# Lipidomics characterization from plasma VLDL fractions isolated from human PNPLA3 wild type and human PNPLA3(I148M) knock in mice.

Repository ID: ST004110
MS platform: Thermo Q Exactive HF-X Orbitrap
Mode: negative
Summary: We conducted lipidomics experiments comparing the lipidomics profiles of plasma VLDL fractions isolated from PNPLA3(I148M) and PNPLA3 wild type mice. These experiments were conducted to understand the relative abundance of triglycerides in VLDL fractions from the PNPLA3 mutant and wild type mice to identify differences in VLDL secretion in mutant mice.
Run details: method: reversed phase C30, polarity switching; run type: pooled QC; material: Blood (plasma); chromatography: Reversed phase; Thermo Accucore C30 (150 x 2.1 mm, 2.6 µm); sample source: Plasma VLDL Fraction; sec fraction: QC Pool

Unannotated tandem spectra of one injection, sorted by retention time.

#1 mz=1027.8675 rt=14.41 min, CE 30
```
224.8830 : 0.410
299.2595 : 0.772
332.9554 : 0.478
333.8357 : 0.468
410.9996 : 0.450
493.4180 : 0.519
495.4970 : 0.510
626.6170 : 0.524
699.6064 : 1.000
786.2219 : 0.605
920.4549 : 0.515
```

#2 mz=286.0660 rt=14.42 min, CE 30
```
68.9946 : 0.215
106.9853 : 0.041
112.9845 : 1.000
183.9126 : 0.077
223.1231 : 0.044
```

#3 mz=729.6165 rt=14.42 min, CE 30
```
59.0844 : 0.767
60.9222 : 0.776
91.0921 : 0.821
111.9146 : 0.730
212.8479 : 0.704
400.7028 : 0.943
600.9861 : 0.851
649.5532 : 0.826
693.7964 : 1.000
```

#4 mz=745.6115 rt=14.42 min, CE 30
```
80.0655 : 0.386
101.8558 : 0.311
149.9137 : 0.394
224.7648 : 0.700
224.7773 : 1.000
255.2323 : 0.413
281.2491 : 0.838
282.2525 : 0.510
330.7652 : 0.323
357.6982 : 0.316
461.2679 : 0.345
682.0001 : 0.494
718.3385 : 0.406
```

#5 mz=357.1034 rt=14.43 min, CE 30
```
68.9945 : 0.219
112.9845 : 1.000
```

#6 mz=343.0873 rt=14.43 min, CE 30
```
68.9947 : 0.217
112.9846 : 1.000
```

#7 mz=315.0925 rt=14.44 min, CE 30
```
68.9945 : 0.207
91.0209 : 0.135
112.9845 : 1.000
```

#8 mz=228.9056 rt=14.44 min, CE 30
```
68.9945 : 0.268
112.9845 : 1.000
196.9156 : 0.061
228.9057 : 0.041
```

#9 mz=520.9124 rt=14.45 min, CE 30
```
81.0550 : 0.223
82.9494 : 0.182
112.0971 : 0.185
112.9846 : 0.638
143.9029 : 0.211
152.9771 : 0.298
154.9730 : 0.288
161.8731 : 0.197
221.1088 : 1.000
221.1245 : 0.604
281.1945 : 0.206
337.7687 : 0.195
346.7982 : 0.222
435.4189 : 0.252
451.3038 : 0.239
498.9929 : 0.229
```

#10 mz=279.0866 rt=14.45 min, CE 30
```
65.0223 : 0.152
65.9508 : 0.143
66.9179 : 0.142
102.1103 : 0.180
118.9914 : 0.257
128.0091 : 0.774
145.1125 : 0.138
193.1231 : 0.152
215.1149 : 0.964
236.9497 : 0.173
243.1096 : 1.000
246.8025 : 0.154
```

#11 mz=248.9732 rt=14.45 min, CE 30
```
112.9845 : 0.011
154.9730 : 0.014
248.9734 : 1.000
```

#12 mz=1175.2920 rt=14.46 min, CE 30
```
91.0209 : 0.957
93.0002 : 0.059
149.0087 : 0.333
165.0401 : 0.778
166.0399 : 0.051
167.0372 : 0.052
223.0283 : 1.000
224.0279 : 0.189
225.0240 : 0.066
239.0594 : 0.060
297.0476 : 0.041
```

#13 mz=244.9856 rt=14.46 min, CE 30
```
118.9232 : 0.056
180.9888 : 1.000
```

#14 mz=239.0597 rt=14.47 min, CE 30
```
91.0209 : 0.080
223.0282 : 1.000
```

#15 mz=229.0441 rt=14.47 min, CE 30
```
68.9945 : 0.281
112.9845 : 1.000
196.9155 : 0.068
```

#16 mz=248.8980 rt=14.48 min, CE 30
```
112.9844 : 0.621
154.9729 : 1.000
248.9014 : 0.351
```

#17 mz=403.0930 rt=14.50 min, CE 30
```
64.9233 : 0.044
100.9325 : 0.789
104.1104 : 0.055
112.9844 : 0.115
115.9197 : 1.000
150.0966 : 0.049
158.9748 : 0.751
221.9898 : 0.304
350.8712 : 0.051
```

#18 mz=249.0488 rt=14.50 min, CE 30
```
112.9845 : 0.713
154.9729 : 1.000
249.0456 : 0.385
```

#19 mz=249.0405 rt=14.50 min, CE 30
```
112.9845 : 0.863
154.9730 : 1.000
```

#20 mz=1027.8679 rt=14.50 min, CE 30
```
82.1187 : 0.089
102.8582 : 0.089
167.8988 : 0.089
172.1212 : 0.084
191.8472 : 0.083
272.2112 : 0.083
299.2595 : 0.670
369.3098 : 0.096
399.9121 : 0.089
413.2065 : 0.098
699.6067 : 1.000
731.6143 : 0.116
993.8531 : 0.106
```

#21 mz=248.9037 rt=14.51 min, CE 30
```
112.9845 : 0.725
154.9730 : 1.000
```

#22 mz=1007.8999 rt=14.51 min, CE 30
```
70.0531 : 0.620
148.1125 : 0.603
273.0110 : 0.603
614.2098 : 0.628
718.5369 : 0.664
731.4241 : 1.000
779.2247 : 0.632
899.7030 : 0.810
```

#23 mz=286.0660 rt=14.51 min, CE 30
```
68.9946 : 0.224
112.9845 : 1.000
183.9128 : 0.058
223.1246 : 0.041
```

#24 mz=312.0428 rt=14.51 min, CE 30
```
68.9944 : 0.169
112.9845 : 1.000
223.1176 : 0.061
```

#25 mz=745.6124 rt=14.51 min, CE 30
```
65.9860 : 0.671
66.0049 : 0.892
66.0090 : 0.586
81.9172 : 0.555
125.9609 : 0.619
157.9283 : 0.627
213.9668 : 0.820
267.9768 : 0.770
281.2493 : 1.000
293.2625 : 0.663
341.6649 : 0.648
534.2851 : 0.633
```

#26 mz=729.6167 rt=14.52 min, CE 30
```
89.8763 : 0.315
224.7748 : 1.000
355.7489 : 0.324
473.8734 : 0.299
631.0795 : 0.357
```

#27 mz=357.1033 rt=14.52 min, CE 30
```
68.9945 : 0.240
112.9845 : 1.000
```

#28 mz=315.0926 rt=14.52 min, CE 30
```
68.9945 : 0.237
112.9845 : 1.000
```

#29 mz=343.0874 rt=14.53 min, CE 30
```
68.9945 : 0.291
112.9845 : 1.000
224.8213 : 0.051
```

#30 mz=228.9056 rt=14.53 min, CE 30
```
68.9945 : 0.261
112.9845 : 1.000
196.9155 : 0.081
228.9057 : 0.054
```

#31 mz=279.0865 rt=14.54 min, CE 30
```
88.9785 : 0.130
95.0559 : 0.141
103.9069 : 0.136
112.9843 : 0.191
115.0502 : 0.181
118.9911 : 0.178
128.0092 : 0.767
192.9572 : 0.132
215.1146 : 1.000
224.0549 : 0.398
243.1092 : 0.790
255.8811 : 0.143
264.8864 : 0.140
```

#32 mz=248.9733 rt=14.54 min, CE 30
```
112.9845 : 0.007
154.9729 : 0.010
248.9734 : 1.000
```

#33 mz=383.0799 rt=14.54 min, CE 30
```
68.9947 : 0.114
112.9846 : 1.000
344.0652 : 0.040
```

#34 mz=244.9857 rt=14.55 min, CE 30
```
118.9231 : 0.063
180.9888 : 1.000
```

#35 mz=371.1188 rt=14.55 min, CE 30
```
68.9945 : 0.220
112.9845 : 1.000
```

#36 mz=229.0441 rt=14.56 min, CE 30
```
68.9945 : 0.268
112.9845 : 1.000
196.9155 : 0.074
```

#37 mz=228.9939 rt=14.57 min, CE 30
```
68.9945 : 0.271
112.9845 : 1.000
196.9155 : 0.064
```

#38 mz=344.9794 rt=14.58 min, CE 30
```
65.8835 : 0.051
85.9501 : 0.051
98.8717 : 0.051
112.9844 : 0.273
115.9605 : 0.054
119.0035 : 0.051
128.8920 : 0.056
212.1436 : 0.066
225.2194 : 0.099
225.2323 : 0.053
267.7114 : 0.054
280.9833 : 1.000
307.1042 : 0.052
```

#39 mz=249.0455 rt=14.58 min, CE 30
```
112.9845 : 0.673
154.9731 : 1.000
249.0458 : 0.548
```

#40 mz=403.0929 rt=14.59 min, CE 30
```
71.9698 : 0.051
100.9325 : 0.705
112.9844 : 0.133
115.9196 : 1.000
127.8309 : 0.045
158.9747 : 0.629
221.1306 : 0.277
221.1441 : 0.118
296.2109 : 0.046
```

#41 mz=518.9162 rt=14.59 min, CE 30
```
53.0837 : 0.102
66.0092 : 0.109
79.9210 : 0.111
87.0734 : 0.136
168.8565 : 0.132
221.0912 : 1.000
```

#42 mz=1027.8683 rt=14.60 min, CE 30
```
83.0776 : 0.338
85.1198 : 0.325
86.0812 : 0.348
133.8557 : 0.353
174.9556 : 0.867
215.1653 : 0.391
263.1970 : 0.414
270.9832 : 0.379
299.2590 : 1.000
452.5069 : 0.379
538.2048 : 0.445
588.0973 : 0.369
693.9384 : 0.452
699.6063 : 0.918
834.3702 : 0.439
```

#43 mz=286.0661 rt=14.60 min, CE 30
```
68.9945 : 0.215
112.9845 : 1.000
```

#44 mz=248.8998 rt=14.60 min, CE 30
```
112.9844 : 0.715
154.9730 : 1.000
```

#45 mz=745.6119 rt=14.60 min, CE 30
```
52.9021 : 0.747
74.8751 : 0.843
107.0939 : 0.725
393.1022 : 0.754
426.2395 : 0.773
530.9476 : 1.000
```

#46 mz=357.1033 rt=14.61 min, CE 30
```
68.9945 : 0.229
112.9845 : 1.000
```

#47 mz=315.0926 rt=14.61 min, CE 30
```
68.9945 : 0.221
112.9846 : 1.000
```

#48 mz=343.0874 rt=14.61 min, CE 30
```
68.9945 : 0.263
112.9846 : 1.000
```

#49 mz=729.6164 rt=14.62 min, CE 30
```
55.9679 : 0.349
59.0201 : 0.386
65.9052 : 0.365
65.9276 : 0.388
115.0940 : 0.394
177.1472 : 0.350
217.0056 : 0.404
224.7769 : 1.000
241.8510 : 0.375
262.9661 : 0.330
405.4377 : 0.457
461.5376 : 0.326
```

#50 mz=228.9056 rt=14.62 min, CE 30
```
68.9945 : 0.262
112.9845 : 1.000
196.9154 : 0.061
228.9055 : 0.043
```

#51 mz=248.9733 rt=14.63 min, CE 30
```
112.9846 : 0.005
154.9731 : 0.008
248.9735 : 1.000
```
